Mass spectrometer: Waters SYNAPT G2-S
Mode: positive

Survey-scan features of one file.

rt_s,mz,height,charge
188,199.111,3.4e2,-
193,286.109,1.1e3,-
193,179.106,7.3e2,-
193,282.223,3.5e2,-
196,151.039,1.8e3,-
196,407.132,1.3e3,-
196,265.143,1.0e3,-
196,275.128,9.8e2,-
201,146.061,1.8e3,-
201,287.125,1.6e3,-
201,309.133,1.3e3,-
201,243.063,9.9e2,-
201,370.153,7.5e2,-
201,229.087,2.9e2,-
204,453.209,1.1e3,-
204,223.062,8.0e2,-
204,473.200,7.7e2,-
204,479.150,6.4e2,-
204,214.918,4.7e2,-
204,237.935,3.7e2,-
204,329.101,3.3e2,-
208,229.141,1.6e3,-
208,301.117,1.4e3,-
208,675.301,1.1e3,-
208,243.121,6.8e2,-
208,232.101,6.6e2,-
208,138.055,3.8e2,-
208,236.168,3.1e2,-
208,101.940,3.0e2,-
213,423.129,1.0e3,-
213,249.145,3.4e2,-
216,407.094,1.1e3,-
216,447.197,7.6e2,-
216,239.127,6.8e2,-
216,249.149,6.1e2,-
216,314.139,6.1e2,-
216,192.949,4.9e2,-
216,288.921,4.3e2,-
216,102.014,3.3e2,-
216,116.976,3.2e2,-
216,110.976,3.0e2,-
216,129.018,2.8e2,-
216,174.128,2.7e2,-
221,129.067,1.6e3,-
221,144.993,9.1e2,-
221,219.064,8.8e2,-
221,279.121,6.0e2,-
221,245.895,5.1e2,-
221,222.110,4.9e2,-
224,151.113,8.8e2,-
224,145.103,8.8e2,-
224,365.120,7.8e2,-
224,215.069,4.6e2,-
224,331.094,3.4e2,-
229,189.091,1.6e3,-
229,471.219,1.4e3,-
229,203.107,1.4e3,-
229,469.203,1.2e3,-
229,153.055,1.2e3,-
229,385.119,1.2e3,-
229,221.117,9.9e2,-
229,184.057,9.3e2,-
229,143.960,2.5e2,-
232,473.199,1.1e3,-
232,161.097,1.1e3,-
232,477.137,1.0e3,-
232,273.112,4.2e2,-
232,325.058,3.5e2,-
232,103.956,2.9e2,-
236,405.114,1.4e3,-
236,167.107,1.3e3,-
236,497.126,1.1e3,-
236,211.131,1.1e3,-
236,223.096,1.1e3,-
236,401.142,9.1e2,-
236,237.149,3.3e2,-
241,251.126,1.8e3,-
241,193.124,7.2e2,-
241,317.135,3.6e2,-
244,229.082,1.4e3,-
244,136.932,1.2e3,-
244,153.022,6.0e2,-
244,217.085,5.5e2,-
244,309.081,5.1e2,-
244,152.986,3.5e2,-
249,271.943,1.8e3,-
249,231.103,1.5e3,-
249,275.162,1.1e3,-
249,161.060,1.1e3,-
249,153.066,5.2e2,-
249,245.116,3.7e2,-
252,326.196,1.4e3,-
252,135.118,1.2e3,-
252,201.956,9.9e2,-
252,154.967,7.1e2,-
252,257.136,6.5e2,-
252,303.074,5.1e2,-
252,110.009,4.0e2,-
252,317.121,2.5e2,-
257,364.060,1.7e3,-
257,182.058,1.3e3,-
257,548.271,1.1e3,-
257,139.007,9.2e2,-
257,523.258,2.9e2,-
261,455.188,6.2e2,-
264,126.972,1.2e3,-
264,409.144,1.1e3,-
264,179.066,4.1e2,-
264,277.141,3.4e2,-
264,309.131,2.5e2,-
264,302.079,2.1e2,-
269,399.160,8.5e2,-
272,159.117,1.7e3,-
272,133.102,1.7e3,-
272,235.095,1.6e3,-
272,128.062,1.5e3,-
272,177.128,1.5e3,-
272,109.102,1.4e3,-
272,145.015,1.3e3,-
272,159.082,1.2e3,-
272,187.113,1.2e3,-
272,195.137,1.2e3,-
272,149.133,1.1e3,-
272,189.127,1.1e3,-
272,232.997,1.1e3,-
272,157.102,1.0e3,-
272,203.071,9.8e2,-
272,171.117,8.8e2,-
272,173.097,8.6e2,-
272,199.112,7.8e2,-
272,145.065,7.5e2,-
272,173.133,7.4e2,-
272,151.112,7.0e2,-
272,217.123,6.9e2,-
272,293.171,6.2e2,-
272,209.085,6.2e2,-
272,161.133,5.1e2,-
272,110.976,5.0e2,-
272,113.941,4.5e2,-
272,113.024,3.5e2,-
272,307.151,3.4e2,-
277,175.112,1.2e3,-
277,253.141,1.0e3,-
277,233.118,9.3e2,-
277,191.940,7.2e2,-
277,249.074,5.5e2,-
277,519.217,4.9e2,-
277,233.080,3.1e2,-
277,207.980,2.4e2,-
281,231.097,4.5e2,-
281,387.161,3.9e2,-
285,183.117,1.8e3,-
285,235.132,1.3e3,-
285,291.121,1.2e3,-
285,131.086,1.2e3,-
285,453.104,1.1e3,-
285,141.070,9.6e2,-
285,155.086,9.6e2,-
285,415.145,9.3e2,-
285,129.070,7.8e2,-
285,317.101,5.9e2,-
285,215.106,4.2e2,-
285,316.211,2.5e2,-
285,120.081,1.9e2,-
289,286.201,1.7e3,-
289,201.128,8.6e2,-
289,211.109,2.9e2,-
292,141.959,1.3e3,-
292,259.097,3.8e2,-
297,125.987,1.4e3,-
297,191.144,1.1e3,-
297,237.111,1.0e3,-
297,324.108,7.8e2,-
297,214.918,4.9e2,-
297,193.133,3.4e2,-
297,222.959,2.2e2,-
300,409.183,1.3e3,-
300,411.163,1.2e3,-
300,236.939,9.7e2,-
300,208.944,8.2e2,-
300,223.907,6.9e2,-
300,237.935,6.9e2,-
300,184.885,3.7e2,-
300,179.918,3.6e2,-
300,287.917,3.4e2,-
300,161.059,3.3e2,-
300,236.167,3.3e2,-
300,280.098,3.1e2,-
300,102.014,2.7e2,-
305,165.091,1.3e3,-
305,230.028,7.8e2,-
305,116.975,3.9e2,-
305,207.065,3.1e2,-
305,116.951,2.7e2,-
305,207.984,2.7e2,-
305,149.907,2.0e2,-
305,255.945,1.6e2,-
309,289.102,1.5e3,-
309,219.102,1.4e3,-
309,479.118,1.3e3,-
309,149.097,1.3e3,-
309,191.107,1.2e3,-
309,180.102,1.0e3,-
309,305.185,7.3e2,-
309,341.032,6.7e2,-
309,209.929,6.5e2,-
309,121.102,5.8e2,-
309,476.248,5.3e2,-
309,451.190,3.9e2,-
309,177.901,2.2e2,-
313,151.923,1.1e3,-
313,117.935,8.2e2,-
313,223.097,5.4e2,-
313,315.119,3.0e2,-
313,165.055,3.0e2,-
313,453.167,2.9e2,-
313,201.887,2.6e2,-
313,277.108,1.8e2,-
317,305.101,1.0e3,-
317,142.967,8.0e2,-
317,130.967,7.5e2,-
317,245.895,7.3e2,-
317,149.060,5.3e2,-
317,131.951,5.1e2,-
317,222.112,3.7e2,-
317,220.935,3.2e2,-
317,137.965,2.9e2,-
317,171.100,1.9e2,-
320,191.071,1.1e3,-
320,383.131,9.3e2,-
320,209.927,5.3e2,-
320,287.093,4.5e2,-
320,286.920,3.7e2,-
320,213.923,3.4e2,-
320,135.993,2.1e2,-
320,188.938,2.0e2,-
325,233.079,1.7e3,-
325,297.167,1.7e3,-
325,299.200,1.3e3,-
325,218.928,1.1e3,-
325,114.972,7.9e2,-
325,149.024,7.5e2,-
325,193.917,3.7e2,-
325,309.078,3.1e2,-
328,159.957,8.9e2,-
328,112.957,8.1e2,-
328,137.097,7.4e2,-
328,370.221,7.0e2,-
328,250.900,6.8e2,-
328,156.043,6.1e2,-
328,192.949,6.0e2,-
328,124.957,3.8e2,-
328,192.922,2.9e2,-
333,239.060,1.3e3,-
333,385.147,1.1e3,-
333,331.210,1.1e3,-
333,245.076,9.7e2,-
333,407.128,9.0e2,-
333,158.962,8.4e2,-
333,209.940,7.4e2,-
333,181.933,6.1e2,-
333,184.886,5.2e2,-
333,309.937,3.3e2,-
333,307.861,3.2e2,-
336,167.918,7.2e2,-
336,253.140,5.4e2,-
336,325.055,3.4e2,-
341,401.176,1.4e3,-
341,217.085,1.4e3,-
341,229.084,3.1e2,-
345,247.097,1.4e3,-
345,537.235,6.0e2,-
345,145.930,3.5e2,-
345,261.131,3.4e2,-
348,324.108,1.8e3,-
348,295.154,1.7e3,-
348,425.142,1.1e3,-
353,231.101,1.6e3,-
353,130.050,8.3e2,-
353,269.135,7.3e2,-
353,124.087,3.1e2,-
356,217.105,7.1e2,-
361,193.121,1.7e3,-
361,217.122,1.6e3,-
361,283.206,1.6e3,-
361,155.086,1.2e3,-
361,236.169,1.2e3,-
361,187.112,8.8e2,-
361,315.121,8.8e2,-
361,161.061,8.7e2,-
361,189.164,7.9e2,-
361,273.167,6.4e2,-
361,277.108,4.2e2,-
365,435.161,1.7e3,-
365,118.066,1.6e3,-
365,203.107,1.5e3,-
365,201.127,1.4e3,-
365,451.188,8.2e2,-
365,245.117,6.4e2,-
365,104.071,4.7e2,-
369,219.102,1.6e3,-
369,389.231,1.3e3,-
369,209.116,9.5e2,-
369,121.065,8.3e2,-
369,427.158,7.8e2,-
369,205.123,7.7e2,-
369,168.103,7.6e2,-
369,343.160,4.2e2,-
373,129.070,1.1e3,-
373,173.096,8.0e2,-
373,177.091,7.2e2,-
377,393.225,1.8e3,-
377,449.177,1.5e3,-
377,233.153,1.2e3,-
377,173.133,1.1e3,-
377,415.193,1.1e3,-
377,137.096,9.1e2,-
377,199.148,7.7e2,-
377,185.115,7.0e2,-
381,159.117,1.7e3,-
381,315.178,1.6e3,-
381,109.102,1.3e3,-
381,273.220,1.3e3,-
381,211.149,1.2e3,-
381,141.070,9.6e2,-
381,245.154,9.1e2,-
381,375.215,9.0e2,-
381,175.148,8.7e2,-
381,165.071,8.4e2,-
385,171.117,1.5e3,-
385,354.227,1.5e3,-
385,128.063,1.4e3,-
385,157.102,1.3e3,-
385,289.216,1.3e3,-
385,291.157,1.3e3,-
385,175.112,1.1e3,-
385,221.154,9.6e2,-
385,261.147,8.3e2,-
385,239.163,7.8e2,-
385,249.185,7.1e2,-
385,185.133,7.0e2,-
385,189.128,6.9e2,-
385,215.143,5.0e2,-
390,145.102,1.7e3,-
390,351.215,1.3e3,-
390,323.183,1.1e3,-
390,283.151,8.6e2,-
390,395.239,7.5e2,-
390,317.120,7.1e2,-
393,232.996,1.5e3,-
393,263.164,1.4e3,-
393,229.158,1.4e3,-
393,529.261,1.2e3,-
393,143.086,1.1e3,-
393,163.112,8.7e2,-
393,247.169,8.6e2,-
393,427.192,7.7e2,-
393,307.152,7.3e2,-
398,217.159,1.2e3,-
402,203.180,1.7e3,-
402,437.213,1.6e3,-
402,189.164,1.6e3,-
402,231.137,1.0e3,-
402,301.141,9.9e2,-
405,219.138,1.6e3,-
405,265.142,1.5e3,-
405,177.128,1.1e3,-
405,319.152,8.0e2,-
405,335.183,7.9e2,-
405,315.194,6.7e2,-
405,205.159,5.1e2,-
410,235.169,1.7e3,-
410,371.257,1.2e3,-
410,347.183,5.3e2,-
414,144.992,1.2e3,-
414,213.162,7.8e2,-
414,375.177,6.3e2,-
414,319.227,5.1e2,-
414,414.275,4.8e2,-
418,437.177,1.6e3,-
418,149.133,1.5e3,-
418,257.226,8.1e2,-
422,317.134,1.9e3,-
422,509.272,1.6e3,-
422,393.152,1.5e3,-
422,207.175,1.3e3,-
422,324.157,1.2e3,-
422,463.191,1.1e3,-
422,181.073,4.7e2,-
427,384.274,1.5e3,-
427,511.248,9.6e2,-
427,317.211,7.3e2,-
427,277.216,6.8e2,-
427,323.145,5.5e2,-
427,321.205,3.2e2,-
430,273.146,1.3e3,-
430,163.148,1.2e3,-
430,182.059,1.0e3,-
430,379.245,8.8e2,-
430,287.162,5.2e2,-
